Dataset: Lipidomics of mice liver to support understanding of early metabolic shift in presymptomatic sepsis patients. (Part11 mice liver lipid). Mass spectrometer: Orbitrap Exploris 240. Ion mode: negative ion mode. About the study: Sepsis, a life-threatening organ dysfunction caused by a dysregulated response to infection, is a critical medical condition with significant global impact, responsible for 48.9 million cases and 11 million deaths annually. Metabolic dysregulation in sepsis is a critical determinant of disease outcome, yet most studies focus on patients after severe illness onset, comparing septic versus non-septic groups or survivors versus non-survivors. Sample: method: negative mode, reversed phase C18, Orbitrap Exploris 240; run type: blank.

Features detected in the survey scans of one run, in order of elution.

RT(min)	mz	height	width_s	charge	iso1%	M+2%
18.38	830.762	3.1e4	4	-	-	-
18.38	632.808	3.1e4	5	-	-	-
18.38	220.871	2.7e4	15	-	-	-
18.38	712.838	2.6e4	7	-	-	-
18.38	870.805	2.5e4	9	-	-	-
18.40	264.934	3.9e4	3	-	-	-
18.40	723.802	3.5e4	4	-	-	-
18.40	622.876	2.9e4	15	-	-	-
18.40	221.903	2.7e4	20	-	-	-
18.41	410.935	3.8e4	7	-	-	-
18.41	710.763	2.6e4	6	-	-	-
18.42	630.810	5.6e4	15	-	-	-
18.42	698.798	3.4e4	10	-	-	-
18.42	815.792	2.5e4	4	-	-	-
18.42	620.844	2.4e4	9	-	-	-
18.44	746.791	3.2e4	4	-	-	-
18.44	396.146	2.9e4	12	-	-	-
18.44	239.067	2.7e4	14	-	-	-
18.44	729.177	2.5e4	9	-	-	-
18.45	707.845	3.8e4	8	-	-	-
18.45	222.028	2.8e4	7	-	-	-
18.45	832.759	2.5e4	7	-	-	-
18.45	876.822	2.5e4	6	-	-	-
18.46	564.820	3.1e4	7	-	-	-
18.46	208.937	2.8e4	9	-	-	-
18.46	304.914	2.8e4	15	-	-	-
18.46	612.849	2.5e4	9	-	-	-
18.46	392.856	2.5e4	4	-	-	-
18.47	494.836	2.8e4	7	-	-	-
18.47	422.230	2.8e4	30	-	-	-
18.47	408.886	2.5e4	10	-	-	-
18.48	689.848	4.9e4	68	-	-	-
18.48	857.780	3.6e4	7	-	-	-
18.48	316.909	3.1e4	4	-	-	-
18.48	632.808	2.6e4	7	-	-	-
18.49	792.789	3.3e4	5	-	-	-
18.49	394.892	2.6e4	3	-	-	-
18.49	353.200	2.5e4	6	-	-	-
18.49	303.851	2.5e4	7	-	-	-
18.51	207.837	5.0e4	3	-	-	-
18.51	229.921	4.1e4	5	-	-	-
18.51	303.939	3.7e4	3	-	-	-
18.51	696.782	3.6e4	26	-	-	-
18.51	554.890	3.4e4	13	-	-	-
18.51	735.844	3.4e4	17	-	-	-
18.51	657.889	3.3e4	6	-	-	-
18.51	453.867	3.2e4	42	-	-	-
18.52	528.852	4.0e4	79	-	-	-
18.52	359.874	3.6e4	18	-	-	-
18.52	364.938	3.0e4	11	-	-	-
18.52	369.127	2.8e4	19	-	-	-
18.52	577.798	2.8e4	8	-	-	-
18.53	508.876	3.5e4	15	-	-	-
18.53	643.850	3.1e4	26	-	-	-
18.53	609.558	3.0e4	5	-	-	-
18.53	298.156	3.0e4	18	-	-	-
18.54	478.922	3.1e4	16	-	-	-
18.55	368.906	5.3e4	7	-	-	-
18.55	697.815	4.2e4	22	-	-	-
18.55	512.167	3.9e4	47	-	-	-
18.55	410.935	3.0e4	11	-	-	-
18.55	302.899	2.8e4	41	-	-	-
18.57	593.122	3.8e4	16	-	-	-
18.57	575.802	3.7e4	5	-	-	-
18.57	475.858	2.8e4	19	-	-	-
18.57	737.777	2.6e4	5	-	-	-
18.57	462.880	2.6e4	12	-	-	-
18.58	378.276	5.6e4	13	-	-	-
18.58	802.815	3.2e4	3	-	-	-
18.58	579.872	3.1e4	16	-	-	-
18.58	375.910	2.9e4	4	-	-	-
18.58	543.162	2.9e4	5	-	-	-
18.58	711.837	2.7e4	5	-	-	-
18.58	645.785	2.5e4	6	-	-	-
18.59	654.798	4.1e4	34	-	-	-
18.59	733.830	3.2e4	10	-	-	-
18.59	699.811	2.9e4	7	-	-	-
18.59	518.824	2.8e4	6	-	-	-
18.59	852.815	2.7e4	5	-	-	-
18.59	710.760	2.6e4	11	-	-	-
18.60	722.786	4.6e4	17	-	-	-
18.60	404.881	3.2e4	7	-	-	-
18.60	576.864	3.0e4	9	-	-	-
18.60	220.871	2.8e4	13	-	-	-
18.60	690.863	2.6e4	4	-	-	-
18.60	544.861	2.6e4	10	-	-	-
18.60	433.128	2.6e4	5	-	-	-
18.62	709.837	3.3e4	3	-	-	-
18.62	448.838	2.6e4	3	-	-	-
18.63	438.874	3.7e4	28	-	-	-
18.63	345.171	3.3e4	37	-	-	-
18.63	419.319	3.1e4	3	-	-	-
18.63	383.143	3.0e4	32	-	-	-
18.63	221.842	2.6e4	5	-	-	-
18.64	790.773	3.7e4	5	-	-	-
18.64	642.836	3.2e4	35	-	-	-
18.64	444.939	3.0e4	16	-	-	-
18.64	575.862	3.0e4	5	-	-	-
18.64	510.843	3.0e4	3	-	-	-
18.64	349.912	2.9e4	13	-	-	-
18.64	618.767	2.8e4	14	-	-	-
18.65	867.808	3.6e4	24	-	-	-
18.65	928.831	3.4e4	4	-	-	-
18.65	391.031	2.5e4	13	-	-	-
18.66	918.806	4.3e4	15	-	-	-
18.66	303.939	3.1e4	16	-	-	-
18.67	516.826	4.3e4	13	-	-	-
18.67	427.862	3.8e4	44	-	-	-
18.67	723.803	3.8e4	18	-	-	-
18.67	494.835	3.7e4	6	-	-	-
18.67	305.849	2.6e4	5	-	-	-
18.67	429.859	2.5e4	12	-	-	-
18.68	792.787	4.1e4	12	-	-	-
18.68	396.146	3.6e4	46	-	-	-
18.68	209.080	3.4e4	62	-	-	-
18.70	383.865	4.3e4	31	-	-	-
18.70	664.828	3.8e4	16	-	-	-
18.70	364.938	3.0e4	9	-	-	-
18.70	461.116	2.6e4	3	-	-	-
18.70	367.244	2.6e4	7	-	-	-
18.71	492.109	3.3e4	38	-	-	-
18.71	876.824	3.0e4	13	-	-	-
18.72	356.846	3.7e4	29	-	-	-
18.72	562.823	3.5e4	16	-	-	-
18.72	622.877	2.8e4	5	-	-	-
18.74	605.844	2.7e4	4	-	-	-
18.74	394.853	2.7e4	9	-	-	-
18.75	587.827	4.7e4	26	-	-	-
18.75	764.771	4.1e4	16	-	-	-
18.75	698.795	3.8e4	15	-	-	-
18.75	857.777	3.4e4	13	-	-	-
18.75	250.965	2.9e4	17	-	-	-
18.75	564.819	2.9e4	8	-	-	-
18.75	778.751	2.6e4	4	-	-	-
18.75	300.884	2.5e4	13	-	-	-
18.76	504.135	4.1e4	93	-	-	-
18.76	597.133	3.6e4	16	-	-	-
18.76	669.790	3.5e4	5	-	-	-
18.76	278.830	2.9e4	10	-	-	-
18.76	563.836	2.7e4	12	-	-	-
18.76	483.824	2.5e4	7	-	-	-
18.76	495.849	2.5e4	4	-	-	-
18.77	391.031	3.3e4	13	-	-	-
18.77	394.892	2.4e4	8	-	-	-
18.79	263.889	4.6e4	32	-	-	-
18.79	611.861	4.1e4	50	-	-	-
18.79	724.801	3.6e4	12	-	-	-
18.79	518.823	3.0e4	17	-	-	-
18.79	447.917	2.6e4	7	-	-	-
18.79	860.774	2.5e4	4	-	-	-
18.80	243.954	5.6e4	18	-	-	-
18.80	575.801	4.0e4	11	-	-	-
18.80	702.877	3.8e4	9	-	-	-
18.80	601.804	3.6e4	16	-	-	-
18.80	557.201	2.7e4	7	-	-	-
18.81	449.312	5.5e4	10	-	-	-
18.81	247.890	3.5e4	23	-	-	-
18.81	339.912	3.2e4	28	-	-	-
18.81	711.776	3.1e4	21	-	-	-
18.81	332.941	3.1e4	3	-	-	-
18.82	245.893	4.0e4	66	-	-	-
18.82	488.886	3.6e4	15	-	-	-
18.82	657.829	3.1e4	13	-	-	-
18.82	647.860	2.9e4	9	-	-	-
18.82	218.874	2.6e4	7	-	-	-
18.82	407.899	2.6e4	18	-	-	-
18.83	227.495	3.3e4	45	-	-	-
18.83	304.914	2.9e4	11	-	-	-
18.83	220.871	2.8e4	5	-	-	-
18.85	528.852	3.7e4	12	-	-	-
18.85	710.825	3.2e4	7	-	-	-
18.85	511.885	3.1e4	10	-	-	-
18.85	461.116	2.9e4	9	-	-	-
18.86	298.156	3.0e4	16	-	-	-
18.86	934.782	2.9e4	9	-	-	-
18.86	313.054	2.7e4	12	-	-	-
18.87	451.852	4.0e4	49	-	-	-
18.87	642.837	3.3e4	10	-	-	-
18.87	546.932	3.1e4	7	-	-	-
18.87	602.819	2.9e4	5	-	-	-
18.88	734.829	3.1e4	16	-	-	-
18.89	354.849	3.5e4	88	-	-	-
18.89	702.878	3.0e4	5	-	-	-
18.90	654.798	4.5e4	10	-	-	-
18.90	830.760	4.0e4	9	-	-	-
18.90	575.801	3.2e4	14	-	-	-
18.90	408.886	3.2e4	60	-	-	-
18.90	834.770	2.8e4	8	-	-	-
18.90	579.872	2.6e4	6	-	-	-
18.91	729.177	2.8e4	8	-	-	-
18.91	433.128	2.8e4	8	-	-	-
18.91	318.952	2.4e4	7	-	-	-
18.92	575.863	2.8e4	6	-	-	-
18.92	643.850	2.7e4	5	-	-	-
18.93	494.835	2.6e4	11	-	-	-
18.94	316.909	2.9e4	7	-	-	-
18.94	637.833	2.5e4	9	-	-	-
18.95	221.903	4.1e4	72	-	-	-
18.95	248.922	3.1e4	14	-	-	-
18.95	711.775	2.9e4	7	-	-	-
